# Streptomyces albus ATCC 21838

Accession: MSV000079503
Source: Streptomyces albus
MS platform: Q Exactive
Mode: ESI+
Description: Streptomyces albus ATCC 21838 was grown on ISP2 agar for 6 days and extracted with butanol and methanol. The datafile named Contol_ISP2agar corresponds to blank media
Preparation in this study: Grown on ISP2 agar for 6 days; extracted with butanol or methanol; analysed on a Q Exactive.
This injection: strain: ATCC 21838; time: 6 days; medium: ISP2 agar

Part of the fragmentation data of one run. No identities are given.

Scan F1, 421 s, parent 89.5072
#1 87.005: 100
#2 87.506: 3

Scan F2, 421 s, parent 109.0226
#1 81.034: 3
#2 81.070: 29
#3 84.064: 2
#4 86.007: 100
#5 88.953: 4
#6 95.012: 3

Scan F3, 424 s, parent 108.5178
#1 81.070: 17
#2 85.007: 29
#3 86.007: 100
#4 88.005: 7
#5 95.012: 4

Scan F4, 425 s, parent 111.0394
#1 88.005: 100
#2 97.010: 29

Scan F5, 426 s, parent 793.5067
#1 265.141: 40
#2 365.230: 24
#3 451.266: 65
#4 489.318: 95
#5 535.324: 100
#6 551.356: 27
#7 739.474: 76
#8 757.483: 56
#9 775.492: 45
#10 793.504: 59

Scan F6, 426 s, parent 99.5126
#1 81.070: 8
#2 83.086: 4
#3 88.005: 100
#4 97.010: 41

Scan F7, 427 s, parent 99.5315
#1 81.070: 7
#2 83.086: 3
#3 88.005: 100
#4 97.010: 43

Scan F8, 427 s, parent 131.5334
#1 86.097: 7
#2 87.005: 3
#3 88.005: 100
#4 97.010: 27
#5 113.964: 3
#6 115.964: 26
#7 116.972: 5
#8 121.966: 5

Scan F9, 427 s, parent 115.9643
#1 85.117: 4
#2 88.076: 6
#3 92.949: 96
#4 93.037: 24
#5 115.964: 100

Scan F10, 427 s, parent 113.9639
#1 86.060: 2
#2 90.001: 3
#3 90.948: 100
#4 91.001: 32
#5 91.058: 7
#6 96.081: 13
#7 97.065: 2
#8 100.006: 8
#9 108.958: 10
#10 113.964: 49

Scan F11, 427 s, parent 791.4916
#1 184.073: 46
#2 265.141: 11
#3 299.116: 14
#4 431.242: 20
#5 449.251: 37
#6 531.323: 26
#7 549.338: 32
#8 755.461: 34
#9 773.476: 100
#10 791.490: 96

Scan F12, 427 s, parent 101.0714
#1 83.050: 69
#2 84.089: 11
#3 86.941: 3
#4 89.002: 100
#5 90.001: 36
#6 98.008: 34
#7 99.006: 9
#8 101.071: 58

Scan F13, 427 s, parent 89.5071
#1 87.004: 100
#2 87.506: 2

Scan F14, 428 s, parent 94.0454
#1 80.035: 31
#2 82.014: 100
#3 91.001: 12

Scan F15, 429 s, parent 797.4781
#1 287.123: 60
#2 369.201: 2
#3 387.211: 100
#4 433.256: 30
#5 513.281: 7
#6 533.343: 6
#7 779.469: 2
#8 797.478: 5

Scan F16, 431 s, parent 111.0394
#1 88.005: 100
#2 97.010: 41
#3 98.961: 2

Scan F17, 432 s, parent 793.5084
#1 265.140: 32
#2 365.229: 22
#3 451.268: 47
#4 489.318: 62
#5 515.334: 24
#6 535.324: 100
#7 739.475: 75
#8 757.481: 61
#9 775.480: 46
#10 793.503: 36

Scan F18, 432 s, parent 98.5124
#1 81.070: 13
#2 87.005: 100
#3 90.948: 10
#4 96.010: 11

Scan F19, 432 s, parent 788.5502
#1 167.107: 21
#2 184.073: 100
#3 185.117: 18
#4 207.138: 21
#5 225.148: 55
#6 235.169: 18
#7 249.184: 17
#8 357.241: 16
#9 699.485: 14
#10 717.493: 54

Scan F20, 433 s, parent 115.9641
#1 88.076: 5
#2 92.949: 78
#3 93.000: 5
#4 93.037: 28
#5 98.962: 5
#6 109.917: 4
#7 110.959: 4
#8 115.964: 100

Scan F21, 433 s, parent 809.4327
#1 227.057: 21
#2 243.052: 20
#3 259.048: 21
#4 281.068: 26
#5 299.078: 31
#6 317.089: 29
#7 323.116: 15
#8 379.142: 17
#9 399.167: 40
#10 449.183: 100

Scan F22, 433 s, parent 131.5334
#1 86.097: 7
#2 88.005: 100
#3 97.010: 30
#4 113.964: 3
#5 115.964: 27
#6 116.973: 4
#7 121.966: 6

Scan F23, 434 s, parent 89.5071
#1 87.005: 100

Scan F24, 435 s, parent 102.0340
#1 88.024: 100
#2 90.001: 65
#3 91.001: 36
#4 99.006: 17

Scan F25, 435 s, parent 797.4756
#1 287.123: 57
#2 369.202: 2
#3 387.211: 100
#4 433.256: 29
#5 513.279: 10
#6 533.345: 6
#7 797.477: 5

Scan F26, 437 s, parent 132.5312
#1 86.097: 39
#2 88.005: 9
#3 88.022: 8
#4 89.002: 100
#5 97.010: 3
#6 98.008: 40
#7 100.014: 5
#8 117.960: 28
#9 118.968: 5
#10 121.966: 5

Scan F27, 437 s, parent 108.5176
#1 81.070: 34
#2 85.007: 50
#3 86.007: 100
#4 88.005: 9
#5 92.067: 4

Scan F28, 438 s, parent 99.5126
#1 81.070: 6
#2 83.086: 4
#3 84.946: 3
#4 88.005: 100
#5 97.010: 40

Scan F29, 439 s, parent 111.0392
#1 88.005: 100
#2 97.010: 27

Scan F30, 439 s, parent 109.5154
#1 86.007: 5
#2 87.005: 100
#3 90.948: 4
#4 96.010: 6
